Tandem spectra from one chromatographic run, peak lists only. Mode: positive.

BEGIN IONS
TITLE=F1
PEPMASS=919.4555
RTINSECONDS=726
158.917 29
226.882 49
430.795 17
478.136 19
492.102 30
503.093 100
504.101 41
505.103 20
521.102 19
531.088 26
559.065 17
560.075 30
563.095 19
565.100 19
591.083 86
592.084 30
607.079 22
622.112 26
659.085 32
677.086 40
678.101 28
917.293 25
END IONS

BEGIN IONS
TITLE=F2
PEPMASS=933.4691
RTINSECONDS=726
158.921 33
226.886 100
305.015 44
397.298 31
430.788 65
456.725 30
479.100 31
551.104 36
575.092 31
593.120 29
661.107 43
662.104 38
665.095 33
846.311 97
847.315 54
848.317 32
857.308 38
873.287 30
901.287 43
929.400 29
930.414 33
931.375 70
END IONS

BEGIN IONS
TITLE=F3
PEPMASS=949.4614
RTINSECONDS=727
226.883 15
501.077 15
502.084 38
503.089 17
508.128 12
517.106 94
518.105 31
534.100 52
535.104 19
536.114 14
589.069 12
619.104 32
620.116 34
621.087 64
622.085 23
623.086 14
707.096 100
708.097 63
709.098 14
710.106 14
845.310 18
917.255 12
END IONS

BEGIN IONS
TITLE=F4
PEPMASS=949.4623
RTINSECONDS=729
226.950 33
501.225 18
502.236 15
503.242 22
506.269 14
507.270 14
517.259 97
518.263 40
534.261 66
535.269 37
579.259 20
589.248 21
619.293 35
620.295 57
621.274 47
622.277 29
647.279 11
675.273 20
707.306 100
708.307 59
709.315 21
845.545 22
END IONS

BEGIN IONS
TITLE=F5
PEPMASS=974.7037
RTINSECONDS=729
55.960 10
158.968 24
209.087 9
226.871 9
226.952 100
227.956 15
294.940 13
362.927 40
430.913 33
466.530 11
511.870 9
566.893 18
570.288 10
605.364 9
634.874 17
661.372 9
702.868 14
730.302 9
770.844 23
838.840 15
971.543 16
972.561 13
END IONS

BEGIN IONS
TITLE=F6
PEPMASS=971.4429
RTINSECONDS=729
158.965 13
226.951 100
294.933 12
362.926 48
379.847 8
422.422 8
430.908 40
467.532 10
494.568 9
496.564 12
498.903 8
552.870 9
563.220 8
630.236 11
633.588 8
634.877 10
702.856 16
730.294 17
770.852 21
838.860 18
906.815 9
968.683 12
END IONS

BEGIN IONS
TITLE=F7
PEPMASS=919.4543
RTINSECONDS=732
226.953 24
243.946 14
430.913 14
477.272 13
503.244 27
504.246 21
531.240 17
536.235 13
537.245 33
559.236 14
563.260 14
565.250 19
591.263 49
592.263 33
593.273 19
607.252 22
622.278 14
659.294 15
677.297 30
899.523 17
900.533 20
917.544 100
END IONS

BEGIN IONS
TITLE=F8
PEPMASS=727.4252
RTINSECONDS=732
226.950 3
685.435 100
686.437 61
687.446 18
END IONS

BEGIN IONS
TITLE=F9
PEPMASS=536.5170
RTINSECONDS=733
140.052 17
148.066 18
149.136 16
158.958 18
226.901 20
226.955 17
227.132 16
256.264 23
263.254 19
270.309 27
282.317 20
284.297 100
285.302 25
286.305 19
453.787 16
476.469 17
499.451 17
518.487 20
533.332 17
533.545 19
533.836 19
534.566 49
END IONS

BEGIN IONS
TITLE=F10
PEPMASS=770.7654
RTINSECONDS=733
90.976 4
104.106 5
158.964 27
226.951 100
227.959 12
228.959 5
271.145 5
297.069 5
337.199 5
351.253 4
362.927 20
400.214 5
430.912 28
433.342 5
498.900 32
515.235 4
566.887 23
634.872 12
702.844 12
703.525 6
767.573 6
768.584 7
END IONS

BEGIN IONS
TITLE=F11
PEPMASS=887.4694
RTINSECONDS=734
173.155 44
226.955 100
239.236 44
257.081 47
281.927 43
307.223 42
333.207 47
362.928 64
388.855 47
430.914 44
487.253 43
495.570 42
502.350 42
508.268 41
566.878 67
566.911 46
601.569 42
715.551 50
719.538 44
824.528 59
885.675 61
885.740 52
END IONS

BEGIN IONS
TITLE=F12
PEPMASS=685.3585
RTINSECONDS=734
158.965 52
226.954 100
242.917 33
243.941 42
329.247 30
362.930 33
379.923 34
380.354 34
435.413 33
447.903 39
473.345 32
536.656 33
548.467 31
550.915 36
553.463 37
567.894 33
617.196 31
628.548 38
664.461 48
683.429 68
683.511 35
683.648 42
END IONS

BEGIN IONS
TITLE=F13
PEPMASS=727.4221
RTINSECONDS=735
158.962 3
226.955 2
685.437 100
686.438 41
687.442 14
688.450 2
END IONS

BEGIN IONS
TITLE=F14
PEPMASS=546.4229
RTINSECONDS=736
109.104 29
158.967 39
200.957 33
226.954 31
262.254 33
270.242 100
271.253 31
284.291 35
295.197 25
298.282 66
320.866 29
327.325 26
343.190 33
391.313 29
436.248 29
481.260 32
489.079 29
527.509 27
543.381 30
543.566 29
544.542 72
546.424 26
END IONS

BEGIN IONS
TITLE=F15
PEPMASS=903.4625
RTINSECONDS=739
226.952 25
362.929 13
430.912 9
459.215 9
473.235 18
474.235 8
498.900 9
515.241 37
516.245 10
520.243 8
575.264 58
576.267 25
593.271 9
634.880 12
660.289 8
661.300 100
662.301 55
663.310 13
702.862 8
770.848 11
871.536 8
885.547 8
END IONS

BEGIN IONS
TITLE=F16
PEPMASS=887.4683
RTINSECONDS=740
158.966 21
226.951 88
344.139 23
362.922 85
430.910 56
466.531 29
475.261 27
487.251 23
515.245 52
533.260 26
547.276 27
575.262 64
576.267 32
593.272 41
594.283 20
809.545 30
827.540 100
828.552 21
829.558 65
869.537 22
883.585 21
885.541 23
END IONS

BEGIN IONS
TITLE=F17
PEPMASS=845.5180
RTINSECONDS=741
173.021 23
226.950 100
235.093 20
243.940 15
280.083 17
291.198 16
297.092 30
298.142 18
304.188 17
333.169 18
359.274 15
421.134 27
434.978 15
480.354 16
680.679 18
721.891 22
733.479 42
774.636 18
786.588 30
799.665 15
842.686 17
843.519 26
END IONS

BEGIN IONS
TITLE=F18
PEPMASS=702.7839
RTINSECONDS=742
158.964 27
168.141 4
226.952 67
227.960 5
261.216 4
294.939 12
304.276 5
338.907 4
361.900 4
362.925 31
419.369 4
430.913 100
431.921 6
432.913 5
498.905 23
499.903 6
566.892 26
634.893 6
663.439 5
669.488 8
698.382 4
698.981 9
END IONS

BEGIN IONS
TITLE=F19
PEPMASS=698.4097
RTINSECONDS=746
118.017 9
158.964 9
217.928 7
219.095 8
226.951 100
299.182 7
307.886 7
362.929 20
419.194 7
430.912 47
430.984 7
498.899 8
566.886 37
582.831 8
627.862 7
630.892 7
634.877 9
635.539 9
664.427 8
669.963 8
696.426 8
696.642 8
END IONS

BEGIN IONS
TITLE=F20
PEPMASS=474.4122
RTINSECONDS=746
136.010 27
152.110 24
200.960 23
226.953 27
272.866 35
282.314 25
303.104 31
336.934 30
391.992 24
395.376 35
404.244 25
449.946 27
471.333 22
472.252 36
472.321 48
472.386 27
472.487 100
END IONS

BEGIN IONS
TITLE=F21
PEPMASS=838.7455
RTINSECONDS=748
106.091 6
158.964 22
226.952 100
294.943 9
297.995 5
324.747 5
362.889 5
362.928 13
422.963 5
430.911 20
472.957 5
498.900 8
543.326 5
566.894 36
591.823 5
624.849 7
634.879 17
702.862 25
727.335 6
728.514 6
730.506 6
835.639 6
END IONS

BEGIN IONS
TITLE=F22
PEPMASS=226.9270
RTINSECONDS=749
90.981 14
158.965 100
163.972 12
164.921 9
184.032 8
221.997 8
225.139 19
END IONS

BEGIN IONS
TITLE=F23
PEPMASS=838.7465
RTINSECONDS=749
90.874 6
158.966 26
200.956 7
226.952 100
228.957 8
352.906 7
362.928 22
363.927 8
376.717 6
430.915 20
431.930 6
494.566 6
498.901 9
506.976 7
566.885 46
567.901 10
634.871 12
702.864 46
770.847 17
806.525 6
807.639 7
836.712 8
END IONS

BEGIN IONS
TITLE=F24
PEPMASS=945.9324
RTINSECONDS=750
216.922 10
226.951 19
270.976 11
286.913 12
369.116 11
387.185 10
430.918 13
433.225 10
448.225 10
466.533 14
480.256 10
494.565 100
494.672 10
495.565 55
504.262 13
517.258 11
523.607 10
535.263 16
565.243 14
593.274 17
668.896 10
746.933 10
END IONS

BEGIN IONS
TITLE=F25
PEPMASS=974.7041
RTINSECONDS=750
158.967 25
226.951 96
249.142 9
294.941 24
362.927 38
430.913 24
466.531 23
467.538 11
494.132 10
494.568 19
498.895 19
522.595 100
523.602 36
524.603 15
539.283 9
566.891 12
702.862 38
770.848 18
838.839 40
839.848 9
906.808 11
921.336 11
END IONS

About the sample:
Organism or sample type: Cyanobacteria
Acquired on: maXis
Preparation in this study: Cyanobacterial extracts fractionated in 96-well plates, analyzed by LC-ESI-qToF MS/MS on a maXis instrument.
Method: LC-ESI-qToF MS/MS, maXis
Data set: Cyanobacteria
